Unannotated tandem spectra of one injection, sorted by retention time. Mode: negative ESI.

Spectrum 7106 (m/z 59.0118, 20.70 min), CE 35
57.9737 = 6, 59.0118 = 999

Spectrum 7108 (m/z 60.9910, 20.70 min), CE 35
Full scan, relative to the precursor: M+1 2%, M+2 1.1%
60.9911 = 999

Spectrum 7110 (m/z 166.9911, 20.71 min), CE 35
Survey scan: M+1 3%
68.9936 = 999, 166.9913 = 55

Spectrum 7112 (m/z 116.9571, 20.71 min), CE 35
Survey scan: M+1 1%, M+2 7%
60.9911 = 999, 72.9675 = 358

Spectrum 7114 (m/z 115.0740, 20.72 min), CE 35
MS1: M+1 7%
59.0117 = 39, 60.0069 = 10, 71.0117 = 159, 83.0115 = 210, 98.0225 = 9, 115.0741 = 999

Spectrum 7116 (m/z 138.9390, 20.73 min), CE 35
55.0281 = 91, 56.9938 = 999, 59.9832 = 171, 60.9909 = 45, 72.9675 = 105, 95.9833 = 68, 108.0191 = 41

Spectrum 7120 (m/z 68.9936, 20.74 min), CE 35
60.9602 = 6, 68.9936 = 999

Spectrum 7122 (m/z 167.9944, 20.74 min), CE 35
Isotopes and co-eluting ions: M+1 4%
68.9936 = 999

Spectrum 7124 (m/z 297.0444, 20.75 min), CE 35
92.9988 = 49, 149.0071 = 999, 150.0070 = 58, 223.0256 = 45, 264.9821 = 568, 265.9827 = 99, 281.0133 = 337, 282.0139 = 44, 282.9928 = 96, 297.0445 = 938

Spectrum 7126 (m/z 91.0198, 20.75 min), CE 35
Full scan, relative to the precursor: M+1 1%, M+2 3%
59.9652 = 50, 74.9886 = 999, 75.9600 = 65, 91.0198 = 265

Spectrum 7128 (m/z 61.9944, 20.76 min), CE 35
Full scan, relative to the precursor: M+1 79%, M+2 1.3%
60.9911 = 999, 61.9863 = 187, 61.9944 = 27

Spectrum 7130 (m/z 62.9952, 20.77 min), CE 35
61.9863 = 999, 61.9944 = 164, 62.9953 = 288

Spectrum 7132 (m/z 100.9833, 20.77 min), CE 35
56.9938 = 999, 60.9911 = 400

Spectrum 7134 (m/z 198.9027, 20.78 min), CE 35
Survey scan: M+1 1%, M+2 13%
60.9911 = 999, 72.9675 = 77, 154.9130 = 84, 172.9235 = 106, 198.9028 = 108

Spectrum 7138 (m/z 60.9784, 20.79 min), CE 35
60.9911 = 999

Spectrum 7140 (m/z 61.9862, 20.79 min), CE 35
60.9911 = 999, 61.9863 = 183, 61.9945 = 27

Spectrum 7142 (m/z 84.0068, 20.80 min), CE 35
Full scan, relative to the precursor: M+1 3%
50.0325 = 711, 61.0468 = 934, 72.0934 = 999

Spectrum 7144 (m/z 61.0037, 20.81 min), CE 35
60.9911 = 999

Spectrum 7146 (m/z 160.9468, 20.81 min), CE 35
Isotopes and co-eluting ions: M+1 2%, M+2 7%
60.9911 = 999, 61.9863 = 42, 72.9675 = 553, 116.9572 = 142

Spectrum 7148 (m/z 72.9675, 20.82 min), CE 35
57.9913 = 278, 60.1715 = 229, 72.9675 = 999

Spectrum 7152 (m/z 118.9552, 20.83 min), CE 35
60.9911 = 999, 61.9863 = 83, 61.9944 = 61, 62.9953 = 75, 72.9676 = 59, 74.9656 = 346

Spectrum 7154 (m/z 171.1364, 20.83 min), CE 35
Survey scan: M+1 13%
127.0740 = 107, 128.0772 = 15, 171.1365 = 999

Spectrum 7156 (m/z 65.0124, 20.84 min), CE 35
63.9906 = 12, 64.0047 = 6, 65.0124 = 999

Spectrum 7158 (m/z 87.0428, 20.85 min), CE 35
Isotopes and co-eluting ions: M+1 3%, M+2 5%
59.5594 = 41, 59.6170 = 41, 63.5966 = 48, 84.8321 = 51, 87.0428 = 999

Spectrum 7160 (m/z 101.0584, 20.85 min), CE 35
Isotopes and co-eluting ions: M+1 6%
56.9938 = 215, 60.9911 = 84, 101.0585 = 999

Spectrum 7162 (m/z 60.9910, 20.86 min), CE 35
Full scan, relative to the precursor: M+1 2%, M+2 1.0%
60.9910 = 999

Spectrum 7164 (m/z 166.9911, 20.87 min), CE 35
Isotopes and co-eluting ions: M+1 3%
68.9936 = 999, 166.9912 = 70

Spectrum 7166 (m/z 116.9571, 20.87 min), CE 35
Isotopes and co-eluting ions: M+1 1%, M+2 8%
60.9911 = 999, 72.9676 = 424

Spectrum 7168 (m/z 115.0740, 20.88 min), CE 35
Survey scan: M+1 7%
59.0117 = 16, 71.0117 = 149, 83.0116 = 214, 115.0740 = 999

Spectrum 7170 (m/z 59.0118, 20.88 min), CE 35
57.9737 = 7, 59.0118 = 999

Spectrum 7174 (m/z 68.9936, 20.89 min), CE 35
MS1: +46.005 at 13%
68.9936 = 999

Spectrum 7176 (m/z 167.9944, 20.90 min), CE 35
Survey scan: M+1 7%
68.9936 = 999

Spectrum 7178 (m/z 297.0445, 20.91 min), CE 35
149.0071 = 999, 150.0070 = 71, 223.0255 = 63, 264.9821 = 532, 265.9825 = 98, 281.0135 = 299, 282.0144 = 70, 282.9922 = 101, 297.0445 = 968

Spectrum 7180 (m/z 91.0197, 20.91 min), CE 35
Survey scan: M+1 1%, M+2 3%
59.9652 = 48, 74.9886 = 999, 75.9881 = 46, 91.0198 = 231

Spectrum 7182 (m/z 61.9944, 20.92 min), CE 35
60.9911 = 999, 61.9863 = 238

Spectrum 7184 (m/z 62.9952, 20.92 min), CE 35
60.9910 = 27, 62.9953 = 999

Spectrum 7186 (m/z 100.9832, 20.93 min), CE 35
56.9938 = 999, 60.9910 = 451

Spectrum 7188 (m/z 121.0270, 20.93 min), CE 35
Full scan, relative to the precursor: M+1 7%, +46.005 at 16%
93.0322 = 999, 94.0355 = 65, 121.0271 = 396

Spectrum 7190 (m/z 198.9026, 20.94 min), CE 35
60.9910 = 999, 72.9674 = 72, 154.9130 = 93, 172.9234 = 102, 198.9025 = 147

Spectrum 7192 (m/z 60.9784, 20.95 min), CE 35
60.9911 = 999

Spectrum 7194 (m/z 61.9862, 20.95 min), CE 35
60.9911 = 999, 61.9863 = 194

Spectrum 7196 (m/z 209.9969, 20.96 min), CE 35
68.9935 = 994, 97.0855 = 186, 97.0925 = 189, 98.9038 = 206, 104.9928 = 488, 121.0271 = 935, 122.0303 = 328, 142.9901 = 228, 166.0518 = 999, 166.9906 = 758, 170.9845 = 338, 198.1089 = 186

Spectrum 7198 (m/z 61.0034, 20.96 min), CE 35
60.9911 = 999

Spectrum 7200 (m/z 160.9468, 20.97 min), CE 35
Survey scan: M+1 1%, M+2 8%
60.9911 = 999, 61.9863 = 120, 72.9675 = 501, 116.9573 = 152

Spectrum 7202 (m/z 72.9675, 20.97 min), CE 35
72.9676 = 66, 73.0273 = 999

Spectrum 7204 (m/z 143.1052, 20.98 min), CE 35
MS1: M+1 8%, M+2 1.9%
57.0322 = 6, 78.9977 = 28, 84.9533 = 6, 97.8618 = 6, 99.0428 = 10, 99.0788 = 7, 99.9235 = 13, 143.1053 = 999

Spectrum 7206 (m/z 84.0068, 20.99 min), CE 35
63.4192 = 999, 72.8015 = 891, 76.3042 = 923

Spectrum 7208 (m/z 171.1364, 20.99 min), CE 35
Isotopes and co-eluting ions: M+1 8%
127.0740 = 119, 128.0772 = 15, 171.1365 = 999

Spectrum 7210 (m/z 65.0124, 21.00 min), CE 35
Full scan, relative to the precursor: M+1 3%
63.9905 = 16, 64.0046 = 7, 65.0124 = 999

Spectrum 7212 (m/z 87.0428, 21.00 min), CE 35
85.9971 = 16, 87.0065 = 18, 87.0429 = 999

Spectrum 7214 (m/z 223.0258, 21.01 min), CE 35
56.9936 = 18, 68.9934 = 18, 74.9885 = 26, 92.9991 = 58, 149.0071 = 41, 166.9910 = 15, 206.9947 = 33, 207.9948 = 5, 223.0260 = 999

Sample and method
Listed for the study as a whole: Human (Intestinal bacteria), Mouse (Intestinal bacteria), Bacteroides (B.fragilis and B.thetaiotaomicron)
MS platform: Thermo Q-Exactive HF
Material: microbial cells
Treatment: 13C-labelled inulin tracer
Method: HILIC-HRMS
Time: 24 h
Dataset: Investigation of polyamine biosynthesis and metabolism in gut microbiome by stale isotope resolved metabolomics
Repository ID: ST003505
